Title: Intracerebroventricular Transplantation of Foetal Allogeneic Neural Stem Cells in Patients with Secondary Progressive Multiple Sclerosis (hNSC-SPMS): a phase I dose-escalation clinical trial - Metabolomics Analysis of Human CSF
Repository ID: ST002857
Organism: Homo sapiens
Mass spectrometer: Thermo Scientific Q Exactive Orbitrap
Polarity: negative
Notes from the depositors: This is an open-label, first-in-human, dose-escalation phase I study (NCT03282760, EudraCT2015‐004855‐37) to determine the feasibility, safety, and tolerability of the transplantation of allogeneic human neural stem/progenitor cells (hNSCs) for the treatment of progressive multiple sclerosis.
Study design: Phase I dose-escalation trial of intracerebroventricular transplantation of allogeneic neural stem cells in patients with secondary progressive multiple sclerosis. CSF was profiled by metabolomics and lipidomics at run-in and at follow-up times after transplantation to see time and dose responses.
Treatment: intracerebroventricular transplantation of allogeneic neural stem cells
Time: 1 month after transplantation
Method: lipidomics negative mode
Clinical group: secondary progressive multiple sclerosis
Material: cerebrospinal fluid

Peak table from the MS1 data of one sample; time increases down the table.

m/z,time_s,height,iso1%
664.054,149,5.8e4,-
190.098,149,4.7e4,-
168.102,149,4.6e4,-
270.252,149,4.4e4,-
307.035,149,4.1e4,-
261.042,150,8.7e4,-
333.138,150,6.7e4,-
676.107,150,5.7e4,-
525.041,150,4.8e4,-
243.060,150,9.7e4,-
179.056,150,8.7e4,-
451.024,150,6.1e4,-
407.085,151,1.1e5,-
613.076,151,1.1e5,-
439.069,151,9.8e4,-
157.086,151,5.4e4,-
193.035,152,6.5e4,-
192.981,152,4.5e4,-
146.965,153,1.1e5,-
271.013,153,9.9e4,-
243.035,153,9.2e4,-
152.005,153,8.8e4,-
358.993,153,7.8e4,-
430.690,153,5.9e4,-
579.180,155,1.1e5,-
501.069,155,1.1e5,-
506.051,155,6.1e4,-
526.092,155,8.6e4,-
851.219,155,8.0e4,-
931.233,155,7.8e4,-
530.138,155,6.7e4,-
365.267,156,1.1e5,-
303.003,156,9.7e4,-
910.189,156,9.1e4,82
490.998,156,6.2e4,-
154.086,157,9.3e4,-
222.124,158,6.2e4,-
213.149,158,5.1e4,-
188.129,158,3.0e4,-
850.222,158,8.1e4,-
311.169,158,6.8e4,-
164.082,158,6.1e4,-
279.233,159,1.0e5,-
170.118,159,8.5e4,-
318.037,159,7.5e4,-
599.080,159,7.3e4,-
509.028,159,6.9e4,-
235.974,159,6.6e4,-
906.230,159,5.1e4,-
433.029,160,8.3e4,-
390.313,160,8.2e4,-
701.075,160,6.1e4,-
805.105,160,5.4e4,-
177.103,160,4.5e4,-
159.949,160,3.3e4,-
156.980,160,2.7e4,-
531.047,160,1.0e5,-
659.026,160,9.6e4,-
348.011,160,6.1e4,-
317.055,160,5.5e4,-
274.972,161,1.1e5,-
656.124,161,7.6e4,-
217.039,161,6.3e4,-
306.961,162,6.3e4,-
182.082,162,5.5e4,-
169.097,162,3.6e4,-
224.379,162,1.0e5,-
696.166,163,1.2e5,-
585.099,163,1.1e5,-
511.063,163,1.1e5,-
159.975,163,4.2e4,-
575.107,164,1.1e5,-
179.905,164,1.1e5,-
655.124,164,9.3e4,-
305.964,164,8.8e4,-
313.658,165,1.0e5,-
567.089,165,1.0e5,-
338.988,165,9.2e4,-
371.120,165,8.9e4,-
137.026,165,5.3e4,-
212.129,165,4.4e4,-
161.045,165,4.1e4,-
158.859,165,3.2e4,-
391.019,166,6.2e4,-
375.275,166,6.1e4,-
226.036,166,4.5e4,-
173.024,166,4.0e4,-
418.960,167,9.9e4,-
407.265,168,1.1e5,-
311.169,168,6.5e4,-
986.204,168,1.0e5,-
223.145,168,8.9e4,-
228.160,168,7.9e4,-
302.023,168,6.2e4,-
390.313,169,9.2e4,-
209.129,169,4.8e4,-
316.058,170,5.8e4,-
673.147,170,8.1e4,-
179.056,171,1.2e5,-
717.106,172,8.8e4,-
208.976,172,7.5e4,-
755.132,173,1.2e5,-
525.111,173,1.1e5,-
169.097,173,5.3e4,-
469.088,173,1.0e5,-
450.097,173,8.8e4,-
165.262,173,8.6e4,-
340.001,173,8.5e4,-
417.073,173,8.4e4,-
143.045,173,6.4e4,-
195.113,173,5.0e4,-
149.199,174,5.4e4,-
164.818,176,6.4e4,-
222.682,177,8.9e4,-
222.125,177,5.4e4,-
894.428,177,5.3e4,-
613.076,177,8.0e4,-
656.068,177,5.4e4,-
143.070,177,3.3e4,-
269.151,178,5.2e4,-
372.052,178,4.4e4,-
201.937,178,4.4e4,-
414.985,178,4.1e4,-
725.125,178,3.9e4,-
341.223,178,3.6e4,-
227.029,178,3.3e4,-
533.155,178,8.4e4,-
351.252,178,7.8e4,-
657.067,178,5.7e4,-
223.145,178,5.5e4,-
414.997,178,4.5e4,-
895.405,178,4.2e4,-
139.087,178,3.4e4,-
286.166,178,3.2e4,-
641.014,179,5.0e4,-
686.116,179,8.5e4,-
573.110,179,6.6e4,39
643.106,179,5.7e4,-
698.165,179,4.7e4,-
598.080,179,3.5e4,-
426.279,179,3.0e4,-
807.103,179,3.0e4,-
281.107,180,2.6e4,-
248.141,180,2.3e4,-
565.017,180,4.7e4,-
168.102,180,2.6e4,-
571.112,181,1.0e5,-
519.834,181,1.0e5,53
710.165,181,5.3e4,55
1207.252,181,4.2e4,-
703.144,181,4.1e4,64
726.126,181,3.0e4,-
274.972,181,1.0e5,-
453.037,181,9.8e4,-
232.924,181,9.3e4,-
389.058,181,8.5e4,-
539.093,181,8.3e4,-
1147.276,181,8.2e4,88
415.093,181,8.0e4,-
772.117,181,7.3e4,65
479.073,181,6.9e4,-
806.104,181,6.5e4,-
305.964,181,6.4e4,-
540.094,181,6.0e4,-
567.089,181,5.8e4,-
505.107,181,4.7e4,-
376.042,181,4.7e4,-
681.149,181,4.1e4,-
163.061,181,4.0e4,-
164.820,181,3.8e4,-
693.123,181,3.7e4,-
563.131,181,3.3e4,-
193.098,181,3.2e4,-
520.753,181,2.9e4,-
745.189,182,9.5e4,-
397.332,182,7.9e4,-
389.095,182,6.6e4,-
306.961,182,6.3e4,-
210.066,182,6.3e4,-
1357.278,182,5.2e4,-
568.089,182,3.9e4,-
317.019,182,3.9e4,-
825.114,182,3.0e4,-
1206.264,182,2.5e4,-
364.986,182,2.5e4,-
207.087,182,2.3e4,-
822.118,183,1.1e5,82
718.106,183,7.0e4,42
491.998,183,5.9e4,-
753.102,183,4.1e4,-
404.093,183,4.0e4,-
1208.247,183,3.8e4,84
688.114,183,3.6e4,-
717.106,184,7.5e4,-
1344.207,184,6.8e4,-
164.817,184,3.7e4,-
631.078,184,2.8e4,-
831.084,184,8.3e4,71
165.262,184,5.7e4,-
297.280,184,3.8e4,-
